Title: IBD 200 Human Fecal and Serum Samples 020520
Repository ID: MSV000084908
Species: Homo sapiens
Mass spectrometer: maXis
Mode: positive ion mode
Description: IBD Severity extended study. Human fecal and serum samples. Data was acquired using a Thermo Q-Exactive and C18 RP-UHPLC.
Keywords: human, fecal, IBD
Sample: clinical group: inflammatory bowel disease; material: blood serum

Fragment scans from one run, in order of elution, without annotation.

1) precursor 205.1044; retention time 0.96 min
91.055	0.39
105.071	0.07
115.055	0.61
116.060	0.13
117.059	0.45
118.065	1.00
119.068	0.11
130.066	0.31
132.081	0.24
142.067	0.26
143.073	0.68
144.081	0.25
146.060	0.27
170.060	0.08

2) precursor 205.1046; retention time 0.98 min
91.055	0.33
103.054	0.04
115.055	0.58
116.061	0.15
117.058	0.29
118.065	1.00
119.069	0.09
130.066	0.25
132.081	0.26
142.066	0.32
143.073	0.75
144.080	0.23
146.061	0.21
170.060	0.15

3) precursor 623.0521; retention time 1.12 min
331.956	0.09
351.961	0.05
353.956	0.06
393.971	0.18
413.979	0.10
415.974	0.12
455.988	0.13
457.987	0.08
475.993	0.21
477.990	0.35
540.007	1.00
541.011	0.16
558.019	0.32
559.021	0.05

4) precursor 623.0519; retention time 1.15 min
331.953	0.10
351.961	0.09
393.972	0.15
413.978	0.12
415.972	0.14
455.987	0.17
457.986	0.07
475.992	0.14
477.990	0.39
540.006	1.00
541.011	0.14
558.017	0.36

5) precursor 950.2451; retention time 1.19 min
329.196	0.16
330.197	0.12
644.011	1.00
645.018	0.16

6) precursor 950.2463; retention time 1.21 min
329.194	0.14
330.189	0.05
622.022	0.05
644.011	1.00
645.018	0.16

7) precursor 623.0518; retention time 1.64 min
125.991	0.04
331.954	0.07
351.962	0.06
393.969	0.17
413.979	0.13
415.974	0.10
455.986	0.18
457.981	0.05
475.994	0.17
477.991	0.31
540.006	1.00
541.011	0.13
558.017	0.25

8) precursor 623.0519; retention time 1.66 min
331.956	0.11
333.951	0.05
351.961	0.09
393.971	0.18
413.979	0.12
415.974	0.12
455.987	0.17
457.985	0.08
475.994	0.16
477.991	0.40
478.987	0.05
540.007	1.00
541.008	0.10
558.017	0.33

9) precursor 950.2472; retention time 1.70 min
329.196	0.32
330.195	0.13
644.010	1.00
645.014	0.15
646.033	0.05

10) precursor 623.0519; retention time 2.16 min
331.954	0.11
351.961	0.05
373.967	0.05
393.972	0.23
413.977	0.10
415.974	0.16
455.990	0.21
457.984	0.06
475.995	0.18
477.991	0.38
478.983	0.06
540.008	1.00
541.009	0.15
558.017	0.32

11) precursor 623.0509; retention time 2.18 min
331.954	0.11
351.961	0.06
393.973	0.19
395.970	0.06
413.977	0.10
415.972	0.11
455.988	0.15
475.995	0.17
477.990	0.36
478.990	0.05
540.005	1.00
541.008	0.13
558.018	0.30
559.019	0.06

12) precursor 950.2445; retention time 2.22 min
329.195	0.26
330.194	0.10
644.010	1.00
645.009	0.11

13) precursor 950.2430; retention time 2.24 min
329.195	0.38
330.196	0.18
644.012	1.00
645.016	0.17
646.016	0.04

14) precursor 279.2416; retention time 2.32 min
72.937	0.11
84.960	1.00
112.924	0.10
114.926	0.09
131.002	0.14
132.962	0.10
158.929	0.11
164.949	0.09
168.927	0.17
185.928	0.09
186.923	0.10
194.938	0.10
201.046	0.11
230.927	0.09

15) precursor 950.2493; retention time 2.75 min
329.196	0.38
330.201	0.05
644.012	1.00
645.013	0.13

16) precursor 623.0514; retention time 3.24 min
351.960	0.06
393.972	0.15
413.977	0.08
415.971	0.11
455.985	0.13
475.996	0.18
477.991	0.29
540.006	1.00
541.006	0.10
558.017	0.35
559.014	0.05

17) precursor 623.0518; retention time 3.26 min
331.953	0.05
393.973	0.19
413.980	0.10
415.970	0.14
455.987	0.13
457.982	0.07
475.993	0.20
477.990	0.36
540.006	1.00
541.008	0.11
558.017	0.32
559.026	0.05

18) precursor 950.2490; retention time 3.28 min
329.193	0.26
644.014	1.00
645.018	0.13
672.686	0.06
777.779	0.06

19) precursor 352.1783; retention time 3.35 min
103.055	0.14
120.081	1.00
121.086	0.23
132.081	0.06
144.083	0.05
145.083	0.04
146.062	0.36
175.090	0.04
188.071	0.52
189.075	0.06

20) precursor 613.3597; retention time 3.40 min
391.006	0.43
451.221	0.42
609.350	0.49
610.337	1.00

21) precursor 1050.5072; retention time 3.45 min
314.167	0.30
418.192	0.45
489.231	0.64
544.245	0.55
633.288	1.00
634.292	0.34
734.335	0.30
744.314	0.48
762.323	0.43
763.352	0.31
819.340	0.36
877.370	0.39
933.398	0.37
1032.483	0.64

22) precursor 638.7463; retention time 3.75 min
120.082	0.52
166.090	0.18
491.655	0.17
542.186	0.21
542.685	0.15
556.182	0.18
556.687	0.24
565.191	1.00
565.693	0.56
566.193	0.27
602.025	0.13
629.728	0.14
630.214	0.44
630.715	0.17

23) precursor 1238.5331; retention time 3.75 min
611.241	0.13
740.285	0.48
741.287	0.20
869.327	0.48
870.324	0.42
926.344	0.43
927.337	0.19
971.382	0.11
1045.421	0.17
1046.434	0.12
1073.414	1.00
1074.416	0.51
1075.419	0.23
1220.496	0.11

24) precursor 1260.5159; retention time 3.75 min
644.016	1.00

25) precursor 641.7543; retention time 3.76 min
120.080	0.09
448.651	0.05
482.653	0.06
542.188	0.05
556.192	0.11
565.192	0.17
565.695	0.13
630.216	0.04
638.722	1.00
639.226	0.72
639.726	0.31
640.221	0.06

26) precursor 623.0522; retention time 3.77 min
120.082	0.08
331.956	0.10
351.959	0.06
393.971	0.18
413.978	0.11
415.972	0.11
455.986	0.19
475.991	0.16
477.991	0.36
478.994	0.05
540.006	1.00
541.011	0.14
558.018	0.37

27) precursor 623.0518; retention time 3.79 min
269.941	0.05
331.956	0.08
333.952	0.05
351.962	0.06
393.974	0.19
413.977	0.13
415.975	0.13
455.990	0.19
475.996	0.13
477.990	0.33
540.007	1.00
541.011	0.11
558.019	0.28

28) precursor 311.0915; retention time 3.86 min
84.962	0.08
92.050	0.50
99.051	0.08
108.045	0.94
109.051	0.13
141.057	0.13
154.060	0.11
155.070	0.21
156.013	0.20
156.077	1.00
157.082	0.09
173.057	0.20
218.021	0.22
245.111	0.12

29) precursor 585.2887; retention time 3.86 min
210.123	0.07
225.103	0.11
227.120	0.09
267.116	0.11
282.110	0.15
285.120	0.25
286.128	0.13
287.140	0.17
299.141	1.00
300.144	0.13
301.153	0.08
491.208	0.09
495.207	0.08
568.245	0.32

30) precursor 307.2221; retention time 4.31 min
75.026	0.08
84.960	0.07
104.982	0.16
118.998	0.36
121.014	1.00
122.014	0.08
122.994	0.11
137.009	0.77
138.989	0.08
139.003	0.08
153.004	0.39
155.019	0.26
156.999	0.07
171.014	0.23

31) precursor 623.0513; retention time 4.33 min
331.957	0.07
393.976	0.13
413.977	0.10
415.973	0.17
455.987	0.15
457.986	0.05
475.995	0.20
477.990	0.41
478.993	0.07
540.007	1.00
541.008	0.13
558.016	0.24

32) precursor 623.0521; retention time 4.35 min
289.942	0.05
331.952	0.12
351.961	0.07
353.958	0.05
393.973	0.15
413.980	0.12
415.974	0.09
455.987	0.13
457.984	0.05
475.995	0.20
477.992	0.33
540.006	1.00
541.011	0.12
558.016	0.26

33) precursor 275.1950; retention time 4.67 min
67.055	0.07
69.070	0.18
79.054	0.14
81.071	0.19
83.049	0.07
83.086	0.46
84.960	0.23
93.070	0.07
97.101	0.92
98.105	0.07
107.086	0.37
125.096	1.00
171.102	0.22
189.113	0.12

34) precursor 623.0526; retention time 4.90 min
289.945	0.07
331.957	0.04
351.961	0.05
353.955	0.05
393.971	0.14
413.980	0.12
415.974	0.08
455.987	0.19
475.995	0.14
477.991	0.29
478.993	0.04
540.007	1.00
541.006	0.11
558.018	0.29

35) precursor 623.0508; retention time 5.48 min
331.955	0.10
351.959	0.05
353.958	0.05
393.970	0.16
413.977	0.11
415.973	0.15
455.990	0.12
475.994	0.23
477.991	0.38
478.989	0.05
540.006	1.00
541.008	0.16
558.017	0.33
559.018	0.05

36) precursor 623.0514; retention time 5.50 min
289.943	0.06
331.957	0.08
351.962	0.06
393.971	0.15
413.976	0.10
415.975	0.12
455.988	0.19
457.982	0.06
475.993	0.22
477.988	0.38
540.008	1.00
541.007	0.11
558.018	0.29
559.018	0.06

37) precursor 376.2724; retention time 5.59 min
125.072	0.13
126.057	0.21
208.145	0.22
209.129	0.91
210.128	0.16
218.129	0.32
219.115	0.25
274.192	0.12
275.176	0.55
292.203	0.86
293.190	0.19
302.187	1.00
303.188	0.22
358.252	0.13

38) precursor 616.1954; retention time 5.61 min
477.992	0.06
540.009	0.13
555.171	0.07
557.165	1.00
558.014	0.06
558.169	0.40
559.165	0.08
614.184	0.24

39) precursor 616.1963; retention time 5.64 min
413.978	0.04
540.005	0.16
543.159	0.05
555.171	0.08
556.171	0.06
557.163	1.00
558.018	0.05
558.169	0.41
559.176	0.09
614.180	0.13

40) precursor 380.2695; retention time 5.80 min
79.055	0.05
82.065	0.14
96.082	0.04
262.256	0.10
264.269	1.00
265.272	0.15
266.273	0.06

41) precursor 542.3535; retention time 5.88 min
151.014	0.05
177.113	0.06
184.074	1.00
338.919	0.05
452.831	0.06
479.325	0.07

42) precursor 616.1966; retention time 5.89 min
166.097	0.20
476.002	0.20
509.005	0.23
540.005	1.00
557.154	0.26
558.172	0.22
572.149	0.26
573.161	0.42
614.163	0.47

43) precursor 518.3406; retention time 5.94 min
86.097	0.06
104.107	0.37
125.001	0.10
184.073	1.00
185.075	0.06
311.260	0.04
500.318	0.05

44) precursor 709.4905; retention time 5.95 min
461.601	0.83
587.361	1.00

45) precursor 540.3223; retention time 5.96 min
86.096	0.14
104.107	0.43
124.998	0.05
146.982	0.15
162.920	0.05
166.060	0.07
184.074	1.00
481.234	0.20

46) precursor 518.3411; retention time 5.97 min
86.097	0.17
104.107	0.31
109.103	0.04
125.000	0.08
184.074	1.00
258.111	0.04
483.222	0.05
500.326	0.06

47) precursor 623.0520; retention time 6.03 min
289.944	0.07
331.954	0.12
351.962	0.10
393.972	0.21
413.978	0.16
415.973	0.14
455.988	0.20
457.984	0.08
475.995	0.25
477.990	0.39
540.007	1.00
541.010	0.13
558.017	0.34
621.419	0.21

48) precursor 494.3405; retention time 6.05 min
86.096	0.13
104.107	0.31
124.999	0.09
184.074	1.00
185.078	0.06
311.258	0.05

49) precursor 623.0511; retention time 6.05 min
331.952	0.07
351.963	0.06
361.275	0.06
393.970	0.15
413.977	0.12
415.970	0.10
455.985	0.16
457.986	0.06
475.993	0.17
477.989	0.36
540.006	1.00
541.011	0.10
558.018	0.32
621.419	0.27

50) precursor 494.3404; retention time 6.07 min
86.097	0.12
104.107	0.32
125.001	0.09
166.062	0.04
184.074	1.00

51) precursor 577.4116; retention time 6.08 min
104.107	1.00
184.071	0.54
278.916	0.47
314.281	0.57
336.909	0.52

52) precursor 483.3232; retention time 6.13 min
86.093	0.06
104.106	0.53
184.074	1.00
185.083	0.04
299.258	0.07
405.243	0.05
464.314	0.05
465.310	0.06

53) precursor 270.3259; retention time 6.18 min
102.126	0.31
105.002	0.13
186.222	1.00
187.222	0.20

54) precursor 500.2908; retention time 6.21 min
91.055	0.08
105.069	0.08
107.086	0.09
119.090	0.08
120.966	0.12
195.002	0.24
330.281	0.09
337.277	0.38
361.274	0.47
362.279	0.11
377.266	0.14
439.222	0.22
457.236	1.00
458.235	0.25

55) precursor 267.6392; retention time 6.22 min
136.930	0.69
154.939	0.32
186.223	1.00
192.956	0.21
223.139	0.20

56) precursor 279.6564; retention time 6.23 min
81.070	0.07
86.097	0.14
104.108	0.43
112.991	0.45
125.001	0.20
131.002	0.12
136.932	0.15
154.943	0.08
162.946	0.23
180.958	0.19
184.074	1.00
192.959	0.14
210.969	0.13
240.100	0.08

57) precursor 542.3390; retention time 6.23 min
86.097	0.09
104.108	0.56
105.110	0.05
146.983	0.20
184.074	0.25
337.274	0.14
439.223	0.04
483.249	1.00
484.253	0.25
485.257	0.05
502.330	0.04

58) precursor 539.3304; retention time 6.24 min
86.096	0.07
104.107	0.74
146.982	0.04
337.274	0.05
483.249	1.00
484.253	0.16
502.331	0.10
509.776	0.06
510.279	0.05

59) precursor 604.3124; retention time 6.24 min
104.108	1.00
319.201	0.13
337.205	0.16
439.184	0.11
443.183	0.09
455.189	0.26
455.690	0.15
473.200	0.17
483.250	0.17
499.218	0.13
502.261	0.28
503.259	0.13
506.737	0.14
558.290	0.27

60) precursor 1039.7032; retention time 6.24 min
104.107	0.10
520.341	1.00
521.343	0.27
522.347	0.05
542.326	0.06

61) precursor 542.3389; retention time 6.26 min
86.097	0.08
104.107	0.45
125.000	0.06
146.982	0.06
184.074	1.00
185.078	0.04
483.249	0.24
484.252	0.05
526.331	0.05

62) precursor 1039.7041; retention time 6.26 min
104.107	0.19
520.340	1.00
521.344	0.28
522.351	0.07
542.322	0.05

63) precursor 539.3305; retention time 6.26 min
86.097	0.04
104.107	0.84
184.074	0.41
337.276	0.05
483.250	1.00
484.252	0.13
502.332	0.05
526.335	0.04

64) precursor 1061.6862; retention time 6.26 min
104.108	0.47
184.075	0.08
483.257	0.09
520.341	1.00
521.344	0.20
522.354	0.07
542.323	0.87
543.323	0.18
544.340	0.98
545.345	0.25
558.357	0.05
566.318	0.08
623.437	0.05
647.445	0.05

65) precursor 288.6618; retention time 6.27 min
86.097	0.46
91.055	0.26
104.107	0.83
112.991	0.38
121.015	0.25
125.000	0.29
131.003	0.22
136.931	0.32
154.943	0.26
162.947	0.46
166.063	0.21
180.958	0.36
184.074	1.00
192.959	0.28

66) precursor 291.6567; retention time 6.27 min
86.096	0.13
91.055	0.15
104.107	0.76
112.991	0.34
125.000	0.18
131.001	0.13
136.932	0.16
162.947	0.37
180.960	0.21
184.074	1.00
192.959	0.23
198.968	0.18
210.970	0.15
240.101	0.16

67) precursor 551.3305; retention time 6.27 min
104.108	1.00
240.100	0.08
455.195	0.04
473.199	0.07
502.338	0.06
507.239	0.08
521.776	0.19
522.277	0.08
522.773	0.08
526.335	0.11
527.332	0.10
548.364	0.05

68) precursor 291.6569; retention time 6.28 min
86.097	0.26
104.108	0.51
112.991	0.28
121.015	0.15
125.000	0.26
136.932	0.22
162.948	0.26
166.062	0.14
180.958	0.18
184.074	1.00
192.960	0.23
210.969	0.16
228.980	0.14
240.099	0.15

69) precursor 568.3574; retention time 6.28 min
86.097	0.11
104.108	0.53
125.001	0.11
146.983	0.11
184.074	1.00
185.078	0.09
507.249	0.54
508.250	0.13
550.327	0.04

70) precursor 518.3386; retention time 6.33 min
86.097	0.20
104.107	0.25
125.000	0.04
146.982	1.00
184.074	0.63
240.101	0.07
257.246	0.07
313.275	1.00
314.278	0.19
459.249	0.53
460.253	0.16

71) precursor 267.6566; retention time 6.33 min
86.097	0.22
104.108	0.36
112.992	0.20
118.922	0.10
125.000	0.61
136.930	0.20
162.948	0.34
166.063	0.20
180.960	0.15
181.026	0.21
184.074	1.00
198.968	0.11
210.973	0.10
240.099	0.37

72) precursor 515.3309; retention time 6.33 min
86.096	0.09
104.108	0.08
146.982	0.47
184.073	0.08
240.102	0.12
313.276	0.48
314.279	0.06
459.249	1.00
460.253	0.16
512.323	0.08
512.825	0.06

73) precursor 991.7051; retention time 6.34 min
104.108	0.21
184.073	0.37
185.080	0.05
186.079	0.05
459.251	0.05
496.341	1.00
497.344	0.28
518.317	0.15

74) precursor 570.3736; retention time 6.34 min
103.075	0.05
104.107	0.26
162.952	0.05
184.073	1.00
185.075	0.10
240.101	0.09
253.237	0.05
419.186	0.05
437.208	0.10
568.088	0.04

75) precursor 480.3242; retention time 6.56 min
95.087	0.05
109.101	0.04
121.101	0.10
135.117	0.07
155.012	0.08
165.162	0.04
173.026	0.06
308.293	0.28
339.291	1.00
340.295	0.25

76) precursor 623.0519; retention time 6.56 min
329.957	0.05
331.955	0.14
351.959	0.06
373.969	0.05
393.973	0.20
413.978	0.12
415.969	0.11
455.987	0.16
475.997	0.18
477.989	0.29
478.985	0.10
540.007	1.00
541.006	0.10
558.018	0.24

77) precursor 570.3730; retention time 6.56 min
86.097	0.06
104.108	0.36
184.074	1.00
552.346	0.04

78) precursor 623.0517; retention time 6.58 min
125.992	0.06
331.955	0.06
373.963	0.05
393.975	0.14
413.983	0.06
415.975	0.11
455.988	0.13
457.986	0.07
475.992	0.18
477.990	0.29
540.007	1.00
541.010	0.10
558.015	0.20

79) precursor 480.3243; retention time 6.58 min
95.085	0.14
98.986	0.07
104.107	1.00
105.108	0.07
124.999	0.08
166.064	0.07
184.074	0.53
186.093	0.06
308.301	0.08
321.093	0.05
339.290	0.63
339.400	0.06
340.288	0.11

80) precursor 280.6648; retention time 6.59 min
86.096	0.15
93.070	0.15
104.107	0.42
112.991	0.76
125.000	0.42
131.002	0.29
136.930	0.26
154.942	0.14
162.948	0.38
180.959	0.38
184.073	1.00
192.957	0.14
198.972	0.28
210.968	0.23

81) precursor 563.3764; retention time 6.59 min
104.106	1.00
133.087	0.59
140.071	0.41
264.061	0.48
439.729	0.40
514.004	0.39
518.252	0.41
560.097	0.45
560.351	0.55
560.846	0.39
561.359	0.41

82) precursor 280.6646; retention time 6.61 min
86.096	0.15
104.107	0.70
112.991	0.69
125.000	0.16
131.002	0.13
136.931	0.22
139.032	0.14
154.942	0.15
162.948	0.34
180.959	0.14
184.074	1.00
198.970	0.09
210.969	0.17
226.013	0.09

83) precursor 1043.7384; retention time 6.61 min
104.108	0.32
504.349	0.06
522.356	1.00
523.360	0.23
524.371	0.05
544.334	0.07
625.455	0.06
626.486	0.04

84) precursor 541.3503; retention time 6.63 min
104.107	0.52
339.292	0.06
485.265	1.00
486.272	0.17
504.349	0.04

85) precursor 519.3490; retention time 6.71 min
86.098	0.04
104.108	0.51
184.074	1.00
504.347	0.15
505.343	0.05

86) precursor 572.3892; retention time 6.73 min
104.108	0.39
125.000	0.10
184.074	1.00
313.142	0.04
554.356	0.09

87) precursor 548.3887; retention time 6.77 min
86.099	0.08
104.108	0.36
125.000	0.05
184.074	1.00
185.077	0.06
258.111	0.05
385.212	0.06
530.359	0.07

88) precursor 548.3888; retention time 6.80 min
86.096	0.08
104.107	0.50
124.999	0.05
184.074	1.00
185.077	0.05
258.111	0.05

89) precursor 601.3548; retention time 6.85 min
57.070	0.06
123.117	0.08
155.011	0.35
245.126	0.05
330.920	0.04
341.306	1.00
342.312	0.25
570.370	0.05
570.874	0.05

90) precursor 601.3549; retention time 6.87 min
155.009	0.09
173.020	0.13
184.073	0.17
261.042	0.06
262.921	0.07
341.305	1.00
342.309	0.31
374.900	0.06

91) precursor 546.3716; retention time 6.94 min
71.085	0.04
86.097	0.15
95.085	0.04
146.982	1.00
341.306	0.69
342.310	0.15
487.280	0.58
488.281	0.12
